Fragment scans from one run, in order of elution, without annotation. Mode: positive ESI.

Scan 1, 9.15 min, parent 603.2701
m/z;Abund %
102.0682;6
134.0927;6
176.0852;4
179.0685;4
195.1379;4
196.0702;5
201.0590;5
211.0978;5
223.1793;4
225.1114;4
227.0599;12
232.0351;5
245.0686;38
246.0667;10
249.1712;4
263.0443;9
263.0792;100
264.0803;18
278.0929;5
279.1195;10
281.0948;11
283.1656;6
305.1324;4
313.1353;4
339.1310;4
353.1957;6
413.1502;9
415.1611;72
416.1690;19
433.1718;18
453.2086;5
499.7318;4
549.1081;4
570.1915;4

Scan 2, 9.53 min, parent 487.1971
m/z;Abund %
107.0486;10
133.0637;27
146.0404;7
147.0796;13
153.0549;10
177.0559;29
178.0607;20
179.0691;14
185.0982;7
187.0771;6
191.0697;16
193.0877;4
219.0985;7
231.0983;7
245.0788;8
293.1157;4
303.0835;24
325.1430;100
326.1473;22
444.3495;33
445.3433;6

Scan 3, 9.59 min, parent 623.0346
m/z;Abund %
289.9422;4
331.9527;9
351.9597;10
393.9707;14
394.9670;4
395.9661;4
413.9808;10
415.9706;12
455.9869;15
457.9822;5
475.9922;18
477.9883;35
478.9901;4
540.0049;79
541.0129;8
558.0154;24
623.0317;100

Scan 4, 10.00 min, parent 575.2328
m/z;Abund %
111.0794;8
121.0653;4
125.0943;4
167.0712;7
168.9789;4
181.0527;8
183.0397;4
247.1637;9
249.1860;5
261.0771;10
261.1081;81
262.1108;6
263.1676;5
269.1774;7
300.2154;5
307.2399;5
312.9831;5
319.1820;5
323.0838;4
333.1236;6
335.1937;6
337.1019;100
338.1035;30
339.1209;6
353.2412;5
357.2351;4
365.1060;4
365.1318;8
365.1968;8
375.0957;5
385.2323;6
395.1560;7
395.7606;4
477.2224;5
558.3577;4
573.2634;10

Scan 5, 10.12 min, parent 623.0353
m/z;Abund %
267.9414;4
289.9443;5
290.9224;5
291.9380;5
331.9547;10
351.9570;8
353.9522;7
393.9689;18
395.9631;6
413.9790;12
415.9717;11
455.9871;22
457.9811;4
475.9926;18
477.9893;35
540.0063;98
541.0056;10
558.0169;28
623.0308;100

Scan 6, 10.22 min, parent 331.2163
m/z;Abund %
97.0961;5
101.0918;5
105.0307;18
125.0965;12
131.0524;5
135.1031;4
143.0535;4
149.0596;100
150.0647;7
153.0916;5
162.0896;4
173.0607;5
189.0732;8
189.1082;7
193.0879;4
223.0638;5
225.0434;5
240.2661;6

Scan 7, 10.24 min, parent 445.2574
m/z;Abund %
105.0712;30
106.0754;9
109.1157;10
132.1008;11
133.0934;9
143.0832;6
151.1541;9
153.0755;7
159.1039;13
161.1330;7
162.1269;7
163.1480;8
171.1115;9
171.1341;9
178.0938;7
187.0755;8
188.1415;100
189.1102;7
189.1564;19
206.1570;15
209.1264;10
233.0782;8
237.1107;6
249.0645;7
262.1156;8
268.9836;9
271.1095;13
275.2248;9
299.1515;9
305.1711;11
352.0599;6
366.2077;7
368.2218;8
384.1024;6
385.2513;8
443.2419;11

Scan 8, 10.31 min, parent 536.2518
m/z;Abund %
117.0687;11
128.0622;6
129.0638;7
131.0839;28
132.0924;7
144.0807;18
145.1026;12
149.1306;8
158.0938;6
169.1020;7
173.0964;6
176.1472;5
178.1226;12
186.1177;6
214.1568;54
215.1569;9
232.1746;8
233.1682;5
258.1996;5
282.2777;18
283.1538;6
292.1941;8
296.1602;13
337.1021;6
356.1445;6
356.1822;28
357.1898;8
416.2029;35
417.2087;8
418.2068;6
476.2234;86
477.2229;22
533.2687;9
533.3112;7
534.2960;6
536.2482;100

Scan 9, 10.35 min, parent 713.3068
m/z;Abund %
105.0521;7
133.1020;6
137.0574;13
145.0298;14
147.1209;6
165.0568;7
169.1056;6
177.0524;28
183.1195;9
197.1281;9
211.1498;30
229.1574;7
235.1568;6
243.1203;9
247.0564;8
253.1014;8
263.2588;8
271.1747;32
272.1674;6
289.1765;7
324.1794;7
365.1349;12
413.1855;11
415.1966;7
437.1984;7
473.2142;13
533.2318;26
534.2278;10
593.2603;37
594.2599;11
653.2754;100
654.2839;23
654.3501;8
655.2806;11
711.2808;9
711.4417;7

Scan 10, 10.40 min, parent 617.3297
m/z;Abund %
105.0705;8
111.0319;5
115.0751;6
117.0723;8
117.0929;5
131.0868;6
153.1114;4
155.0876;4
157.1014;36
157.1284;4
158.1066;20
159.1118;5
168.1448;5
189.1102;6
195.1213;4
203.0603;5
212.1400;6
223.1497;6
227.1293;7
240.1735;100
241.1763;23
300.2212;5
337.1100;8
379.1914;6
393.9655;6
397.2221;17
415.2269;14
430.0401;5
476.0015;6
477.9913;6
489.2229;6
540.0034;15
540.2803;8
558.0135;5
576.3003;4
615.3527;8

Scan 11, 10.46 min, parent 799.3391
m/z;Abund %
183.1153;4
203.1078;5
237.1675;9
255.1400;4
268.9494;5
297.1857;8
302.2186;4
311.1584;6
320.1908;5
321.2841;5
337.1056;8
337.2101;4
357.2012;8
358.2123;5
359.1552;5
379.1880;4
383.2263;7
468.2254;4
489.1797;8
499.3732;4
513.2502;5
559.2578;4
619.2656;11
620.2776;5
679.2966;14
679.3736;4
680.2867;4
727.4758;5
739.3168;33
739.3840;13
740.2980;8
740.3363;9
741.3115;8
795.4648;5
797.4545;7
799.3406;100

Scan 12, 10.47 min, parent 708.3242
m/z;Abund %
122.1029;3
143.0884;6
152.1071;2
183.1180;7
190.1125;3
197.1278;5
249.1618;4
261.1462;3
266.1908;36
267.1956;10
271.1740;7
319.1930;3
326.2012;5
335.2155;3
348.1925;4
349.1989;4
365.1337;9
366.1303;3
408.2109;5
409.1750;3
468.2394;9
528.2518;8
529.2608;3
588.2780;21
589.2794;9
648.3000;59
649.3059;20
650.3124;3
651.3143;3
705.4006;5
708.3201;100

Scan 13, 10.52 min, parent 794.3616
m/z;Abund %
119.0871;2
133.1046;2
137.0966;2
155.0830;2
162.1328;2
171.1001;2
195.1148;3
209.1370;2
211.1431;2
281.1306;2
292.2078;17
293.2079;7
309.2068;2
352.2256;10
355.2209;2
357.2076;2
379.2075;2
381.1341;4
381.1960;2
412.2626;2
417.2291;2
421.2137;2
434.2292;2
437.1942;33
438.1948;12
439.1987;3
494.2550;3
495.2519;2
614.2819;5
615.2936;4
674.3085;12
675.3196;4
734.3317;36
735.3355;12
736.3516;3
794.3538;100

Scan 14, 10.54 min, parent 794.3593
m/z;Abund %
113.1011;3
131.0840;5
143.0835;4
164.0701;3
169.1036;3
195.0990;4
209.1247;4
226.2202;3
279.1528;4
292.2079;12
352.2261;4
353.2268;4
377.1968;3
381.1282;6
381.1807;4
415.2153;5
416.2062;3
437.1931;70
438.1974;30
439.1964;4
454.0514;3
463.2358;3
481.2082;3
552.2930;3
554.2617;4
554.3049;5
555.2801;4
614.2943;7
658.9894;3
674.3188;25
675.3439;5
734.3362;34
735.3381;12
736.3419;9
791.4891;4
794.3564;100

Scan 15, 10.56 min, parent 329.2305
m/z;Abund %
98.0741;5
105.0330;6
109.1012;8
119.0900;4
135.0850;3
136.0851;4
138.1023;5
145.0974;4
147.0851;4
149.0596;19
149.0939;3
151.1471;3
156.0677;6
156.0924;3
159.1130;4
161.0621;3
168.1070;3
169.1219;3
170.1028;3
179.1385;3
190.1774;5
191.1388;3
207.1176;4
209.0081;4
223.0556;4
225.0483;3
227.0927;4
239.1377;4
257.1501;3
265.1856;3
281.0675;4
287.0531;4
310.1785;3
310.3153;4
327.2336;3
329.2295;100

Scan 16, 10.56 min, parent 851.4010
m/z;Abund %
144.0703;8
146.1038;5
161.0838;5
167.0944;7
175.1321;6
215.0273;5
219.0424;5
229.0730;7
245.1363;7
263.1380;6
274.0413;5
283.0934;5
293.0630;6
310.0835;5
323.0974;5
357.1939;5
369.2151;5
391.1950;5
393.2175;7
412.2095;8
419.0215;5
437.1869;100
438.1288;8
438.2010;40
439.1602;7
440.2891;6
509.2893;5
535.3578;6
541.2908;10
544.9993;5
547.3134;5
589.0235;5
600.3121;5
757.5448;11
786.0423;6
796.3202;6

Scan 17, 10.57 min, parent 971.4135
m/z;Abund %
110.1108;6
193.1097;4
213.1234;6
221.1349;4
253.1597;4
271.1700;5
274.1258;6
289.2008;5
350.2298;5
365.1110;4
374.8684;5
394.2595;5
396.1958;4
409.2324;5
411.2349;8
419.2398;4
438.1969;4
466.2106;5
469.2626;4
470.2693;5
504.0980;4
563.3306;4
633.2402;5
674.3475;5
847.4453;5
851.3641;7
852.3547;5
911.3874;12
911.4827;4
912.4072;8
913.4089;5
918.7961;5
961.3611;5
967.4444;7
969.4441;6
971.4077;100

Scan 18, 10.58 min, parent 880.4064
m/z;Abund %
120.0899;7
143.0819;8
155.0854;8
167.0809;8
182.1124;7
194.1051;7
195.1216;9
199.1413;7
237.1676;8
243.1291;7
303.0752;7
318.2194;27
319.2314;13
323.1888;14
353.1727;7
369.2155;7
378.2437;16
379.2597;11
384.2227;8
400.9204;6
437.1967;10
437.3068;7
438.2701;6
445.1536;10
463.1990;7
487.2645;9
499.2731;8
637.2494;7
700.3433;11
701.3362;7
760.3496;28
761.3571;9
820.3707;100
821.3799;47
822.3630;11
877.5768;8

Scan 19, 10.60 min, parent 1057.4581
m/z;Abund %
132.0919;31
153.1039;22
157.0822;26
192.0852;29
197.1442;22
246.1411;25
291.1634;25
327.1432;21
337.2267;22
353.2210;22
371.2068;24
416.1414;22
434.1088;22
435.2536;46
436.2497;21
442.8188;21
484.3371;26
495.2703;41
512.1566;24
527.2599;25
547.3392;24
555.2818;30
559.9359;21
603.2305;32
626.1506;24
770.7300;22
817.3652;21
853.3735;22
853.4121;24
893.4032;21
917.4520;27
937.3885;42
997.4166;100
998.4087;69
999.4248;37
1055.4005;33

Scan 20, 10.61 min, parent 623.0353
m/z;Abund %
125.9919;5
245.9371;4
269.9354;4
289.9432;6
290.9305;6
291.9428;4
292.9238;4
309.9518;4
331.9546;9
351.9619;6
352.9420;4
353.9592;4
373.9645;7
393.9695;17
413.9785;10
415.9751;10
455.9885;19
457.9830;4
475.9907;18
477.9890;28
478.9864;4
540.0061;77
541.0066;11
558.0170;34
559.0278;6
623.0317;100

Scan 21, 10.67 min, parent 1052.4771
m/z;Abund %
123.0365;3
151.0990;3
155.0691;3
175.0853;3
188.1388;3
227.0553;3
233.0195;3
235.1485;4
269.1500;3
279.1849;3
327.1129;3
333.2342;3
337.1045;4
341.1091;3
357.1576;4
383.3954;3
416.1346;3
430.2764;4
475.2433;3
481.1794;3
490.2991;5
509.2263;3
545.2927;3
569.3118;3
599.4354;4
610.3378;4
611.3209;3
615.3318;4
638.3787;3
805.8676;3
933.4229;6
934.4706;3
992.4563;13
993.4362;7
1050.4608;3
1052.4620;100

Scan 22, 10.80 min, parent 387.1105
m/z;Abund %
105.0374;16
129.1033;15
131.0861;9
145.0915;10
149.0589;100
150.0584;17
163.0848;10
179.0766;9
187.1191;13
189.1396;13
189.1648;12
189.2235;11
196.9708;12
199.1036;11
207.1467;11
214.9840;10
225.0378;11
229.1565;15
259.1982;11
262.0847;11
267.0211;10
267.9670;9
269.2183;9
295.2190;10
299.0556;16
311.0402;32
313.0334;41
314.0226;11
314.0521;9
321.2786;11
326.2962;12
333.2545;10
345.1594;16
368.2838;11
384.1235;14
385.1119;11

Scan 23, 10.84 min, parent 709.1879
m/z;Abund %
149.0643;5
275.1780;10
335.2029;4
337.1037;100
338.1042;15
381.1357;10
395.1083;28

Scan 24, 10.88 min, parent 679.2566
m/z;Abund %
337.1041;50
338.1063;7
365.1349;100
365.2263;7
366.1386;19
367.1423;5

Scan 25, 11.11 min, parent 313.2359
m/z;Abund %
105.0339;15
149.0589;35
213.1285;2
313.2345;100

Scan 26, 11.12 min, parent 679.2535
m/z;Abund %
337.1043;100
338.1085;19
365.1358;61
366.1396;12

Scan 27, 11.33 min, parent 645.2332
m/z;Abund %
277.1043;11
365.1378;100
366.1400;22
367.1439;6
425.1223;9
645.2382;18

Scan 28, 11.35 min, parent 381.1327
m/z;Abund %
112.0753;4
135.1164;4
140.0930;5
149.0206;4
152.0055;3
163.0763;3
163.1538;3
178.0916;4
180.0776;4
180.0942;5
209.0763;3
211.1485;4
215.1335;6
226.1737;4
232.0687;3
239.1449;3
251.1334;6
261.1071;3
268.1164;4
291.1824;4
293.1831;4
305.1922;4
308.8817;3
315.1598;4
319.2311;5
322.2119;3
322.2463;4
334.3006;4
336.2346;9
338.3471;4
374.1357;3
379.1568;5
379.2200;5
379.2899;6
381.1317;100

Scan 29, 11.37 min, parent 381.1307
m/z;Abund %
102.1275;3
111.0821;3
125.0928;6
145.1048;3
149.0886;3
150.1281;3
180.1044;3
181.0938;4
181.1413;5
182.1275;5
223.0898;3
225.1561;4
234.1148;3
258.1199;5
259.2065;5
263.1188;4
275.1865;4
279.1689;4
291.1676;7
291.2285;3
295.1711;3
296.1666;4
320.2177;5
320.2537;3
321.1974;4
322.2650;3
323.1681;3
335.2055;3
336.2241;7
338.2328;4
360.2534;5
379.1082;4
379.1552;8
379.2040;3
379.2426;8
381.1306;100

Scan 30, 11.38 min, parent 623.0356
m/z;Abund %
125.9915;7
209.1211;8
245.9372;4
268.9756;3
285.9492;3
287.9445;3
289.9469;4
290.9450;4
291.9370;3
329.9557;3
331.9550;10
332.9334;4
333.9537;4
337.1082;5
351.9631;8
353.9605;3
365.1326;6
391.9794;6
393.9524;10
393.9823;9
413.9839;11
414.9688;5
415.9427;8
415.9695;9
455.9870;13
457.9836;4
475.9895;14
477.9920;24
540.0071;66
540.9897;8
541.0258;7
557.9568;6
558.0183;33
620.3939;3
621.4106;4
623.0338;100

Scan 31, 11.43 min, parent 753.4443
m/z;Abund %
163.1524;4
205.1182;2
209.1177;3
237.0966;3
284.1148;2
311.1458;3
344.2230;3
347.2581;3
353.3165;4
361.2632;2
365.1317;17
366.1430;4
367.1666;3
371.3218;3
372.3303;4
453.3462;3
467.2681;2
511.3263;3
513.3535;4
573.3820;12
574.3824;5
631.3899;4
632.3749;3
633.3960;15
634.4030;8
635.4357;3
691.3967;20
692.4006;6
693.4138;20
694.4112;10
695.4284;6
715.4288;3
749.5152;2
750.4430;3
751.4229;21
753.4385;100

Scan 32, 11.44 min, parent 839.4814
m/z;Abund %
113.0609;2
211.1379;2
223.1305;2
233.1725;3
243.2203;2
295.1203;2
361.2043;2
381.1158;3
381.1385;3
398.3064;2
439.2019;2
499.3161;2
521.3026;2
548.3134;3
596.3616;2
599.3873;2
646.6298;2
657.3912;2
659.4125;5
660.4127;6
717.3999;3
718.4490;3
719.4305;12
720.4187;3
722.4324;2
777.4315;8
778.4440;8
779.4463;18
780.4637;5
781.4554;4
835.4344;3
836.5803;4
836.6290;3
837.4636;15
837.5958;3
839.4802;100

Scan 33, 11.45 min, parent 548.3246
m/z;Abund %
133.0889;5
147.1190;6
163.0749;6
188.1448;8
190.1624;4
191.1629;4
203.1345;6
206.1571;7
207.1382;8
209.1156;5
216.1388;8
234.1502;21
235.1387;6
239.1265;7
252.1582;21
253.1681;9
273.2564;5
289.2456;5
291.2298;10
294.1674;4
312.1776;8
316.1498;10
337.1024;6
343.2184;5
365.1383;5
376.1678;10
403.2320;6
428.2764;15
429.2675;4
436.1985;7
488.2975;37
489.2918;9
545.3339;5
546.3057;7
546.4846;5
548.3172;100

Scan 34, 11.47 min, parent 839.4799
m/z;Abund %
105.0676;5
131.0838;4
134.1037;3
145.1002;5
245.1922;3
277.2096;3
337.0981;4
339.2459;3
365.1391;3
366.1400;4
430.2484;3
482.3022;4
539.3569;5
599.3859;6
659.4153;8
660.4197;3
662.6055;6
717.4176;8
718.4155;4
719.4345;10
720.4266;8
777.4354;11
778.4359;5
779.4501;30
780.4518;12
781.4835;3
782.4742;3
835.5794;5
836.4570;3
836.5592;4
837.2824;5
837.3378;6
837.3983;6
837.4576;20
837.5566;9
839.4741;100

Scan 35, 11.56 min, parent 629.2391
m/z;Abund %
163.0766;3
164.0778;1
189.0154;2
242.1559;1
261.1093;30
262.1142;5
287.0893;3
337.1001;1
409.1255;30
410.1287;5
507.1989;13
508.2017;3
629.2353;100

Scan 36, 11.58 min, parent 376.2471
m/z;Abund %
102.0929;6
105.0320;15
106.0380;4
108.9968;5
111.0826;4
121.1021;9
123.1131;6
149.0594;100
150.0656;7
155.9635;5
161.0970;6
164.1066;4
169.0854;5
189.0573;5
207.1399;5
232.0711;4
237.2164;4
249.1043;9
322.1402;4
341.2048;7
373.2363;4
376.2510;79

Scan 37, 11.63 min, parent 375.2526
m/z;Abund %
95.0846;9
105.0342;31
135.0811;5
149.0606;94
150.0643;17
150.1455;6
151.0863;6
159.1125;6
165.0891;5
166.0928;4
168.0747;6
199.1523;5
249.0276;5
251.2540;5
280.9592;5
286.0006;7
341.1290;5
373.0197;7
375.2483;100

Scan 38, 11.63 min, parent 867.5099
m/z;Abund %
110.1083;2
113.0627;4
121.0999;3
133.1029;3
137.0583;2
147.0332;2
147.0988;2
159.1194;2
173.1516;7
197.0810;2
249.2014;3
289.2367;2
293.2147;2
554.0102;23
555.0057;6
556.0021;2
627.4247;2
628.4144;3
687.4356;3
687.5128;2
688.4543;2
745.4448;2
746.4550;4
747.4667;10
748.4744;6
749.4909;2
805.4629;7
806.4647;7
807.4899;23
808.4895;10
809.5209;3
810.6218;2
864.4821;4
865.2991;2
865.4888;27
867.5114;100

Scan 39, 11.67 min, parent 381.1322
m/z;Abund %
95.0504;2
106.0696;2
112.0467;2
123.0432;2
126.0707;2
132.0798;2
139.1374;3
143.0867;2
148.1121;2
149.1063;3
157.1026;2
158.0718;2
166.0968;2
166.1290;2
176.1056;3
180.1043;3
185.0976;4
185.1356;3
194.0824;2
194.1156;6
212.1293;3
226.1686;2
233.1244;2
234.1115;7
263.1432;5
279.1194;2
279.1640;4
290.1395;2
291.1725;8
292.1709;2
293.1770;3
304.2239;2
336.2288;16
337.2275;3
344.2203;4
381.1295;100

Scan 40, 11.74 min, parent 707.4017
m/z;Abund %
107.0851;4
175.0332;4
209.1137;3
215.1642;4
243.1014;3
337.1020;9
337.1656;3
362.2126;5
365.1369;80
366.1407;14
367.1388;3
368.7970;3
393.2100;4
397.1797;5
397.2351;3
467.2774;5
527.3226;5
529.3527;4
587.3518;17
588.3645;4
647.3678;20
648.3807;12
649.3901;10
705.4042;4
705.4462;5
707.3941;100

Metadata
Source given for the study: Colostethus panamansis
Instrument: maXis
Setting: dorsal skin
Extract: ethyl acetate
Medium: R2A broth
Title: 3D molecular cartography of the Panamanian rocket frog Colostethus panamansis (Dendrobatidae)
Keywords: Colostethus panamansis, 3D molecular cartography, skin-associated bacteria
